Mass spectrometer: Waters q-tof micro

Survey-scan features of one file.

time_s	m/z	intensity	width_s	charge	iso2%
360	833.243	1.7e3	2	-	-
360	709.516	1.6e3	3	-	-
360	842.717	3.1e3	4	-	-
360	858.688	2.3e3	3	-	-
360	791.561	1.9e3	3	-	-
360	684.568	7.3e3	3	1	11
360	785.617	1.8e3	2	1	-
360	834.243	1.7e3	2	1	-
361	832.242	2.3e3	3	-	-
361	946.725	4.2e3	5	1	-
361	972.738	2.6e3	4	1	19
361	883.694	1.5e3	4	-	-
361	944.712	7.0e3	3	1	-
361	841.710	3.1e3	6	-	-
361	851.676	2.3e3	2	-	-
361	644.589	1.7e3	2	-	-
361	623.617	1.6e3	4	-	-
361	811.668	8.0e3	3	-	-
361	849.682	5.0e3	2	-	-
362	711.533	5.4e3	3	-	-
362	695.560	4.5e3	2	1	-
362	690.605	3.5e3	3	1	-
362	880.695	2.3e3	2	-	-
362	792.684	1.5e3	3	-	-
362	644.597	2.3e3	2	1	-
362	850.697	2.0e3	2	-	-
362	709.515	1.5e3	5	-	-
362	775.635	2.9e3	2	-	-
362	805.655	2.8e3	2	-	-
362	712.536	2.6e3	2	1	-
362	686.581	2.5e3	2	-	-
362	642.581	1.8e3	3	-	-
362	658.556	1.6e3	2	-	-
362	648.474	1.6e3	1	-	-
363	878.699	1.0e4	4	1	21
363	666.640	2.0e3	3	1	-
363	722.509	2.0e3	8	-	-
363	827.625	1.5e3	6	-	-
364	920.707	3.8e3	4	1	-
364	708.511	3.1e3	14	-	-
364	671.611	2.0e3	3	-	-
364	615.580	1.7e3	3	-	-
364	593.598	5.8e3	2	1	-
364	618.576	2.2e3	1	1	-
364	594.594	2.1e3	1	-	-
364	651.648	2.6e3	3	1	-
364	669.533	2.0e3	4	-	-
364	918.697	5.1e3	3	1	-
364	669.547	2.8e3	2	1	-
364	664.586	2.7e3	1	-	-
364	840.628	2.6e3	3	-	-
364	596.597	2.5e3	2	1	-
364	892.641	2.4e3	1	-	-
364	890.651	1.8e3	3	-	-
365	891.644	2.2e3	3	-	-
365	825.663	6.4e3	4	-	-
365	874.664	5.0e3	2	1	-
365	685.514	4.3e3	2	1	21
365	891.655	2.9e3	3	1	-
365	849.685	2.5e3	2	-	-
365	841.642	1.7e3	1	-	-
365	656.596	6.0e3	2	-	-
365	672.571	4.3e3	2	1	23
365	692.666	4.0e3	2	1	-
365	634.613	3.8e3	3	-	-
365	855.700	2.8e3	3	-	-
365	839.640	2.6e3	3	-	-
365	753.403	1.7e3	3	-	-
365	616.602	6.9e3	2	1	-
365	844.650	2.6e3	2	1	-
365	848.687	2.6e3	2	-	-
365	851.661	2.2e3	4	-	-
365	786.608	1.5e3	4	-	-
366	826.653	4.1e3	2	-	-
366	894.695	4.1e3	3	1	-
366	830.687	3.7e3	4	1	-
366	650.642	3.6e3	2	-	-
366	840.578	1.7e3	3	1	-
366	798.636	5.4e3	3	1	-
366	850.668	4.7e3	3	-	-
366	657.594	3.6e3	2	1	-
366	760.586	2.9e3	3	-	-
366	635.617	1.7e3	2	-	-
366	812.698	1.2e4	2	1	33
366	834.678	8.0e3	3	1	31
366	695.538	2.2e3	2	-	-
366	785.642	1.9e3	1	-	-
366	860.730	1.6e3	3	1	-
366	736.541	1.6e3	4	1	-
366	972.737	1.5e3	3	-	-
366	679.561	1.5e3	2	1	-
366	790.560	5.4e3	9	1	24
366	835.712	1.7e3	3	-	-
366	829.694	1.0e4	7	-	-
366	784.617	4.0e3	2	1	-
366	721.509	3.8e3	16	-	-
366	799.632	2.4e3	2	-	-
367	834.630	2.4e3	2	-	-
367	814.630	5.6e3	2	1	-
367	706.683	3.0e3	3	1	-
